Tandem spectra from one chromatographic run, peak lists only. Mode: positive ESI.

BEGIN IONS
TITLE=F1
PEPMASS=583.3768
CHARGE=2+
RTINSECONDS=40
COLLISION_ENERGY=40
81.0704 17
84.0813 34
95.0859 3
99.0444 8
102.0917 47
110.0968 2
115.0391 5
123.1168 21
128.1070 4
145.0493 11
159.0649 10
166.1588 4
184.1337 2
184.1692 5
202.1069 24
216.1226 22
284.1845 5
284.6826 2
285.1802 6
324.2154 3
375.7661 3
432.7811 3
476.3160 7
476.8167 2
485.2846 3
583.3756 100
868.5511 4
982.5812 3
END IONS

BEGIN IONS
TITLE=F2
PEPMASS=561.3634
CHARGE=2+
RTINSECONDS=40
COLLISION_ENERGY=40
81.0704 22
84.0813 38
95.0858 4
99.0445 8
102.0914 9
110.0965 2
115.0389 3
123.1169 26
140.1431 12
145.0494 16
159.0647 7
166.1584 5
171.1255 2
202.1070 29
216.1225 17
258.1696 3
284.1852 5
285.1812 5
298.2005 8
312.7129 6
341.2429 5
353.7523 2
432.7820 5
454.3064 6
485.2860 3
495.3437 10
561.3628 100
824.5163 8
END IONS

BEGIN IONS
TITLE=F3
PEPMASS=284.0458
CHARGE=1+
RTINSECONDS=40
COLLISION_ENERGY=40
60.0815 2
73.0291 3
89.0601 4
100.1124 3
116.9883 4
122.0319 2
133.0864 2
134.9982 11
144.9830 3
145.0501 2
153.0093 3
162.9939 14
166.1225 2
172.9783 8
182.9622 3
190.9884 37
200.9725 35
218.9832 100
223.9889 3
239.1475 3
241.9986 12
243.0193 4
261.0295 12
END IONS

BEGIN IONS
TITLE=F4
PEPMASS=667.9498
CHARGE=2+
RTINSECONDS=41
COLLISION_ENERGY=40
93.5256 4
102.0917 47
123.1166 11
128.1069 7
131.4526 4
165.9707 5
182.9386 5
184.1698 9
202.1072 15
284.1835 5
385.2661 5
510.5218 5
525.6758 5
627.0996 5
667.9500 100
946.4599 6
1000.2510 5
1321.6490 5
END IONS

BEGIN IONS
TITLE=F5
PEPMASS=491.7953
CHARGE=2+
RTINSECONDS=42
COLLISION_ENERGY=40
79.0547 3
81.0704 27
84.0813 34
88.1124 3
95.0857 4
99.0445 18
101.0236 4
102.0916 14
115.0391 7
123.1168 31
145.0493 28
159.0650 11
184.1325 8
202.1069 53
216.1227 27
228.1230 4
258.9638 3
284.1850 8
284.6813 8
285.1811 9
384.7349 19
391.7420 21
392.2431 5
468.9114 3
485.2822 3
491.7943 100
685.3923 6
699.4045 5
END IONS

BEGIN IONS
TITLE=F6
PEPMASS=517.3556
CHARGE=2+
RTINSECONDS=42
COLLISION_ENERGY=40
81.0704 21
84.0813 57
85.0651 3
95.0857 4
96.5812 3
99.0444 4
102.0917 68
102.1283 5
110.0966 5
123.1169 25
128.1075 3
145.0493 19
166.1591 6
184.1331 5
202.1070 39
234.1778 3
284.1862 6
284.6823 5
285.1811 13
324.2177 6
334.7277 3
367.2579 4
375.7651 12
476.3156 100
476.8163 21
485.2823 5
517.3553 35
768.4606 3
END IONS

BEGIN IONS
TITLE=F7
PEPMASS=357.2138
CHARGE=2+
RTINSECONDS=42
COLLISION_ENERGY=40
81.0704 32
84.0812 21
88.1125 9
99.0443 35
102.0916 18
114.5652 13
115.0392 32
123.1169 50
143.0941 7
145.0496 13
159.0646 38
184.1329 11
190.9888 9
200.5692 8
200.9726 11
202.1067 45
216.1224 83
218.9832 22
250.1540 100
250.6560 12
263.1613 12
314.3802 8
317.1587 8
332.9663 12
357.2145 58
381.5313 8
416.2236 11
612.4598 8
END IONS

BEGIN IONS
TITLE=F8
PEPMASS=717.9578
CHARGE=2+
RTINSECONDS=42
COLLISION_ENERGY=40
99.0444 3
99.8832 2
102.0917 28
110.0966 2
123.1169 14
128.1071 2
145.0493 15
166.1591 4
184.1700 3
191.3340 2
202.1069 31
228.1237 4
256.1911 2
284.1856 8
285.1817 8
311.1957 3
367.2583 2
485.2892 3
567.3709 3
717.9576 100
795.1596 2
841.7490 2
845.8835 2
1052.9838 3
1160.4246 2
END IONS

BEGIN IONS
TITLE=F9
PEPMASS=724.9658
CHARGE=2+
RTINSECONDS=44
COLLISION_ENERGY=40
102.0917 36
110.0968 2
115.0392 4
123.1169 15
128.1069 4
145.0493 8
159.0650 8
166.1586 3
184.1687 2
202.1070 16
216.1226 14
227.1389 1
228.1235 2
284.1847 5
285.1800 7
298.2005 2
324.2161 2
325.7227 1
385.2699 2
476.3166 1
485.2836 2
517.3533 3
574.3745 2
617.9083 4
618.4100 1
724.9661 100
1151.7279 3
1265.7509 3
END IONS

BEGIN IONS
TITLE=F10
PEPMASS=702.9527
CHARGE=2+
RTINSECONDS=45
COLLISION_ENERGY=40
99.0444 6
102.0919 4
110.0965 2
115.0391 4
123.1169 18
140.1432 10
145.0492 12
159.0653 6
166.1589 5
202.1070 23
216.1226 11
228.1224 3
284.1857 4
285.1815 5
298.2017 8
312.7153 3
341.2434 5
423.3220 2
485.2838 3
495.3413 4
574.3672 2
595.8947 5
636.9340 6
702.9535 100
824.5287 3
982.5676 3
1107.7040 5
1108.7114 3
END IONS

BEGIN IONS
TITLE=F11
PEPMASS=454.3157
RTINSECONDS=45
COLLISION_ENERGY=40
57.0706 13
81.0703 13
88.1126 37
102.1279 23
169.0857 34
354.2272 27
359.9096 14
454.3139 100
END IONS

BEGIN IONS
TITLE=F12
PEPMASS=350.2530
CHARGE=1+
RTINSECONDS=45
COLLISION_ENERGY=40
58.0661 77
124.1124 90
213.0802 71
247.1733 68
319.3075 100
END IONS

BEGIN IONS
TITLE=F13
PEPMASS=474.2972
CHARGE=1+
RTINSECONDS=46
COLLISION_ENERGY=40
88.1125 100
END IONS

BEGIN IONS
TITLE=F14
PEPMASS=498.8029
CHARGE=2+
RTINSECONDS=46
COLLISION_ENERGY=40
81.0704 38
84.0813 49
88.1124 4
95.0858 6
99.0444 26
102.0916 20
115.0390 22
123.1168 46
145.0492 20
159.0648 35
166.1588 4
184.1325 8
202.1069 44
216.1226 76
228.1234 4
242.1389 4
284.1844 8
284.6832 8
285.1808 7
291.1935 4
298.2004 4
324.2162 4
391.7423 53
392.2448 7
485.2816 5
498.8022 100
699.4066 16
700.4127 4
END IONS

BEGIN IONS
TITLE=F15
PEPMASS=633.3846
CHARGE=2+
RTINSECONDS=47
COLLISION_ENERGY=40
95.0858 3
99.0444 12
102.0917 9
110.0970 2
115.0393 5
123.1168 23
145.0493 20
159.0648 9
166.1591 3
184.1333 3
202.1070 46
216.1227 21
228.1230 3
284.1859 6
284.6827 2
285.1804 8
324.2175 3
325.7218 2
425.7725 3
432.7801 6
485.2855 4
526.3256 8
526.8266 3
533.3335 7
533.8336 2
633.3846 100
968.5623 3
982.5674 3
END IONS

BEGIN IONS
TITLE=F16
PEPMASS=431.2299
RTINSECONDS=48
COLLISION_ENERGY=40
84.0814 94
88.1125 100
102.0923 72
251.8089 59
370.9598 67
399.4413 71
END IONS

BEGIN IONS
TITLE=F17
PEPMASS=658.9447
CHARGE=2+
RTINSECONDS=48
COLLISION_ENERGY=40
92.6610 7
102.0914 49
109.1227 7
123.1170 26
133.0851 11
145.0495 14
184.1329 8
184.1692 10
187.9576 8
202.1069 49
202.8964 8
285.1831 15
303.3271 8
311.3486 7
326.7917 9
367.2565 8
406.1494 7
419.0255 8
456.7679 9
485.2852 10
617.9040 100
618.4078 52
658.9456 82
790.9135 9
END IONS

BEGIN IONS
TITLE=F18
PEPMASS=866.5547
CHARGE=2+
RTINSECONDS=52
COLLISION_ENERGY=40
123.1167 10
128.1062 1
145.0492 9
159.0646 5
166.1577 4
184.0951 1
184.1695 5
202.1072 17
216.1227 12
228.1215 2
245.1479 1
284.1844 3
285.1808 9
298.2029 3
324.2155 3
367.2572 2
385.2662 2
485.2801 2
574.3726 2
658.9476 2
674.9236 1
715.9619 4
759.4876 2
760.0033 2
866.5490 100
1434.8989 3
1548.9297 1
1652.0977 1
END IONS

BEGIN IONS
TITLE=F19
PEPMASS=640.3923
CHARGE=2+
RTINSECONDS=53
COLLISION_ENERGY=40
95.0858 3
99.0443 14
102.0917 12
115.0390 11
123.1168 25
145.0492 12
159.0649 20
166.1588 3
184.1327 3
202.1069 25
216.1225 41
217.1263 2
228.1220 3
242.1379 2
284.1850 5
284.6827 4
285.1809 8
298.2006 5
324.2169 3
391.7430 6
432.7817 5
485.2834 3
533.3307 18
533.8337 5
640.3918 100
699.4054 2
982.5770 9
983.5800 2
END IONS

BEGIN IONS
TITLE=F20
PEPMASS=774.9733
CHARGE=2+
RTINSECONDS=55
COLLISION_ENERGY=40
110.0959 3
115.0390 3
123.1167 18
124.1129 2
128.1058 2
145.0491 16
159.0640 8
166.1584 5
202.1072 38
216.1219 15
219.4442 2
228.1218 5
284.1848 8
284.6789 2
285.1803 7
298.1989 3
324.2164 2
325.7207 3
485.2850 3
667.9134 4
668.4162 3
674.9213 3
774.9724 100
END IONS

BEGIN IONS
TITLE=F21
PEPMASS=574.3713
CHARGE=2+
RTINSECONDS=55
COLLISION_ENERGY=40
81.0705 47
81.8221 9
84.0813 100
88.1126 11
89.8763 8
95.0859 12
99.0444 27
102.0915 22
115.0393 16
123.1170 52
134.7935 8
145.0492 50
159.0650 20
197.1155 9
202.1065 84
216.1226 28
228.1221 11
284.6828 18
285.1812 27
367.2601 12
432.7801 15
485.2869 12
533.3323 94
533.8341 29
543.6210 10
574.3676 43
691.8622 10
896.7220 9
END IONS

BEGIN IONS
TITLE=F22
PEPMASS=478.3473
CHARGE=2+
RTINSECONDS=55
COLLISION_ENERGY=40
83.0936 21
85.1013 24
88.1126 100
89.0602 84
102.1279 50
133.0858 29
166.9417 23
169.2197 22
180.7845 24
209.1608 21
252.7754 23
523.0659 21
END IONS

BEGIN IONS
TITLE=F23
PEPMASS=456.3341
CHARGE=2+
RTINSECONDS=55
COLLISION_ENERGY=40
69.4838 21
71.0861 25
72.0814 65
73.0292 29
84.0812 21
85.1016 28
86.6442 15
88.1126 100
89.0602 62
96.8023 16
102.1279 47
133.0853 29
177.1129 19
368.2930 67
END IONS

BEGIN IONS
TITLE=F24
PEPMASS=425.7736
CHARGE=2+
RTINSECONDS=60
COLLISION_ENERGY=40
67.0549 3
68.3884 2
68.3922 3
69.0704 2
81.0704 21
84.0813 30
95.0858 5
96.5886 2
99.0444 3
102.0918 5
110.0967 2
114.5656 3
123.1169 25
126.0550 3
143.0939 9
145.0492 13
166.1588 3
184.1331 14
202.1069 30
227.1382 3
228.1222 2
245.1494 3
284.1854 4
284.6823 14
285.1811 7
384.7350 14
385.2375 3
425.7735 100
END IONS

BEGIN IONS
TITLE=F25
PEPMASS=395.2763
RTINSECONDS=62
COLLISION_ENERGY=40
58.0659 9
81.0704 8
168.1638 8
185.1837 7
213.0217 6
395.2763 100
END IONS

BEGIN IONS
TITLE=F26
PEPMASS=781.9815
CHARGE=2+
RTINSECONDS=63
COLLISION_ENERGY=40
115.0389 6
123.1168 15
145.0492 9
159.0649 12
166.1578 4
184.1323 2
187.1105 2
202.1068 21
216.1227 28
228.1213 2
284.1849 2
285.1800 7
298.2003 6
324.2148 3
367.2592 2
398.2650 2
485.2827 2
499.2988 2
533.3318 4
574.3712 4
574.8707 2
674.9211 7
675.4225 4
715.9559 3
781.9799 100
982.5738 2
1265.7703 5
1266.7623 3
END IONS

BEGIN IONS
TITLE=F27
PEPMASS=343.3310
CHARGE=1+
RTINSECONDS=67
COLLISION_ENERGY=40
81.0708 60
105.0338 79
141.9468 57
163.0755 100
212.2038 48
232.7755 48
240.2321 72
326.3045 62
END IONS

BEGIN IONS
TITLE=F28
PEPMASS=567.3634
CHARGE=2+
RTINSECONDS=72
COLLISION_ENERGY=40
81.0704 32
84.0813 58
95.0860 5
99.0443 6
101.0237 3
102.0917 10
102.1279 3
110.0966 4
123.1169 32
126.0546 2
143.0930 3
145.0493 33
156.1022 3
166.1593 4
184.1330 7
202.1069 56
227.1393 3
228.1225 4
284.1847 8
284.6839 7
285.1813 11
367.2573 3
425.7765 2
426.2734 3
485.2848 5
526.3220 21
526.8270 4
567.3628 100
END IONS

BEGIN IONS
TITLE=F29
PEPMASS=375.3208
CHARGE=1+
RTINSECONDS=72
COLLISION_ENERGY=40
51.0301 83
67.0549 81
233.2732 100
END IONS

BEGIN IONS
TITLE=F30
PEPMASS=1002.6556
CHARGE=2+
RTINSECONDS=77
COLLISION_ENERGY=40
139.0154 5
182.9901 11
184.0731 100
198.0887 11
262.9557 15
280.9665 6
288.9716 8
313.2730 6
322.0294 7
348.0450 6
386.0621 5
478.3282 14
480.2912 7
496.3386 26
497.3422 5
510.3544 12
754.9880 13
755.4935 15
1002.6523 61
1013.6351 6
1405.8737 13
1406.8745 14
1450.9042 6
1508.9717 8
1509.9734 10
1901.2131 21
1902.2040 44
1903.1918 15
END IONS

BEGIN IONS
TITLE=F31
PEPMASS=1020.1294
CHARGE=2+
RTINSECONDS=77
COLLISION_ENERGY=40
147.2264 3
184.0731 100
185.0766 6
192.0235 3
192.8290 3
217.9387 6
259.0018 4
478.3298 11
496.3392 69
497.2328 10
497.3411 18
553.2535 7
680.0323 4
959.5038 6
1020.1342 13
1048.5804 15
1049.5858 11
1065.4493 4
1111.8678 4
1484.8452 6
1543.9258 30
1544.9242 24
1545.9446 6
1645.7238 4
END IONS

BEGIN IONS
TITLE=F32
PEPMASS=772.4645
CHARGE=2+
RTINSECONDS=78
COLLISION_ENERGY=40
106.4746 5
125.0000 17
184.0732 100
214.0720 5
226.8388 5
228.8545 5
478.3304 12
496.3391 70
497.2316 8
497.3409 7
553.2562 10
559.8038 6
929.2135 7
959.4921 10
1047.5768 6
1048.5760 19
1058.5212 6
1061.5736 7
1477.9382 7
END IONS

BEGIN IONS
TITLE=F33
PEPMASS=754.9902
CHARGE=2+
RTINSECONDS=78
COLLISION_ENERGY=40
104.1074 100
105.1109 3
124.9999 7
182.9909 4
183.0181 3
184.0732 30
194.7093 3
262.9558 3
322.0284 3
358.2213 3
407.8855 3
478.3269 12
480.2917 3
496.3386 12
754.9865 8
790.1189 4
802.7863 3
910.5248 5
1013.6314 9
1405.8555 7
END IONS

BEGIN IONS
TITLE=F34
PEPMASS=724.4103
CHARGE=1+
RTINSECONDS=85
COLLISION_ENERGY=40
88.1126 100
END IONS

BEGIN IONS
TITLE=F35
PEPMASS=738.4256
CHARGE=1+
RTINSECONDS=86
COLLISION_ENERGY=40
57.0708 2
60.0816 7
85.1017 8
102.1280 100
END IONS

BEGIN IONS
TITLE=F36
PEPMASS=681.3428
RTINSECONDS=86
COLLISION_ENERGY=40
54.2732 38
69.0240 100
77.8600 38
79.0396 35
85.4411 37
104.6850 31
119.3167 34
136.4461 40
322.5950 40
371.8775 41
END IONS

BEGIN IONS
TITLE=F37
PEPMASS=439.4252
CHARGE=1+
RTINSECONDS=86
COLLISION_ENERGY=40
88.1126 100
89.0598 9
98.9866 6
395.3974 6
END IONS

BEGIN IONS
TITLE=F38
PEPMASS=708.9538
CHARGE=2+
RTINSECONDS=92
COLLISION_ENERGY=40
99.0446 3
102.0919 6
110.0968 3
123.1171 17
145.0493 16
166.1594 6
166.8455 2
190.3688 2
202.1068 36
228.1226 3
245.1484 2
284.1866 4
285.1820 8
311.1961 3
324.2178 3
325.7242 3
359.6640 2
367.2610 2
397.4991 2
485.2814 4
540.7263 2
667.9144 12
668.4182 7
708.9537 100
1023.1207 2
END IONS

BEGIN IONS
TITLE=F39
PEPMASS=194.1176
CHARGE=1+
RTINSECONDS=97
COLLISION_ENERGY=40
58.0659 20
72.0614 2
107.0494 16
134.0959 3
135.0438 90
148.1112 3
149.0607 3
194.1171 100
END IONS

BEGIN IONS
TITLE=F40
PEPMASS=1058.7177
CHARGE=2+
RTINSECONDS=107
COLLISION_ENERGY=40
182.9895 13
184.0731 100
198.0884 11
200.9999 5
221.0051 6
262.9555 14
280.9668 6
288.9703 7
306.9826 5
322.0302 6
330.0340 6
341.3035 5
386.0625 6
506.3608 15
508.3174 6
524.3691 22
538.3835 12
797.0367 8
797.5375 16
1058.7183 70
1069.7167 6
1489.9558 11
1490.9611 9
1593.0594 6
1594.0647 7
2013.3607 20
2014.3239 48
2015.2891 18
END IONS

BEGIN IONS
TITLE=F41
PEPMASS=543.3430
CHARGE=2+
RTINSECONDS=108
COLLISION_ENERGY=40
76.1509 2
86.0970 18
94.7854 3
96.5881 5
100.2044 3
104.1073 100
136.9312 3
140.6074 2
172.9517 4
180.9574 5
184.0734 5
195.4710 3
198.9680 7
244.5198 2
390.6902 2
506.3580 5
513.8054 9
543.3434 49
828.9508 3
982.5698 5
1078.1031 3
END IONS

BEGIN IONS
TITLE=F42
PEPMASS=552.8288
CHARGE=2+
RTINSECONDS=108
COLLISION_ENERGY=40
86.0969 57
88.1125 7
88.4471 5
102.0914 7
104.1073 100
109.9601 4
124.9999 17
184.0731 64
185.0769 6
217.9382 8
223.9971 9
259.0023 6
301.4502 4
501.3759 5
506.3558 23
524.3704 16
525.2610 10
525.3726 6
552.8304 8
580.2867 10
581.2938 21
868.3575 5
END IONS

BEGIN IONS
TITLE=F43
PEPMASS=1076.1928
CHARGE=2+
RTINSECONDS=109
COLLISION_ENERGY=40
184.0732 100
217.9386 8
259.0020 11
506.3567 15
524.3694 72
525.2612 13
525.3783 19
572.6475 7
1076.1880 19
1104.6641 13
1105.6713 10
1628.0187 22
1629.0154 20
END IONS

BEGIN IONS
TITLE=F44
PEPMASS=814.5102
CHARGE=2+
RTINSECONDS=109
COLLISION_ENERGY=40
119.6766 8
124.9994 20
157.2086 7
184.0731 100
213.2140 9
356.9113 9
416.5128 8
506.3593 12
524.3656 58
525.2574 10
684.3825 14
817.8450 11
1104.6481 18
1105.6466 10
1108.3053 11
END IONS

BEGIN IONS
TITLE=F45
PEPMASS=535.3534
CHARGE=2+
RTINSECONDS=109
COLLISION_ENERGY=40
86.0971 33
104.1075 100
194.7729 14
204.0641 18
221.6476 11
237.2965 11
271.3588 12
356.9955 14
361.4399 14
476.7286 15
506.3539 19
535.3561 38
649.2321 13
END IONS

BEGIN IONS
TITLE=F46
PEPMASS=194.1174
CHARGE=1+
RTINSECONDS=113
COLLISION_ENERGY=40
58.0659 20
107.0493 12
135.0439 78
152.0704 3
194.1171 100
END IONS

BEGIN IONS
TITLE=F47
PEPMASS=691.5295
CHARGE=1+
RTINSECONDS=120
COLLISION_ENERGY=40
155.1599 3
280.1614 3
358.0467 3
391.7199 4
691.5291 100
END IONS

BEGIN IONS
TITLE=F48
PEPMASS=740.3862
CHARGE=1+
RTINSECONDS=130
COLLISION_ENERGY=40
58.0049 3
88.1125 100
142.1349 3
392.0767 3
END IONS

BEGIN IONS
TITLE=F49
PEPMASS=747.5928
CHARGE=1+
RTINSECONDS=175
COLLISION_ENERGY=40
57.6924 1
57.7626 1
87.8492 1
96.5806 3
108.2908 1
261.5957 1
407.2918 3
410.6294 1
481.3343 2
747.5905 100
END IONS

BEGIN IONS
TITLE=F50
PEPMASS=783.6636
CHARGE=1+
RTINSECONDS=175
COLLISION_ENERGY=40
59.0612 100
100.9924 1
121.2880 1
294.5361 1
764.8860 2
END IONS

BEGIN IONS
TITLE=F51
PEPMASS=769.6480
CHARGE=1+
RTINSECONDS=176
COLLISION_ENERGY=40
117.9487 90
192.9836 100
214.0574 95
393.0872 98
END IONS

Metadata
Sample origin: Mus musculus
Mass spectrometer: Thermo Q Exactive Plus Orbitrap
Run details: method: positive ion mode, reversed phase C18; time: 2 weeks post-surgery; treatment: transverse aortic constriction; genotype: Fgf21 floxed control (wild type); material: heart; surgery: TAC
Title: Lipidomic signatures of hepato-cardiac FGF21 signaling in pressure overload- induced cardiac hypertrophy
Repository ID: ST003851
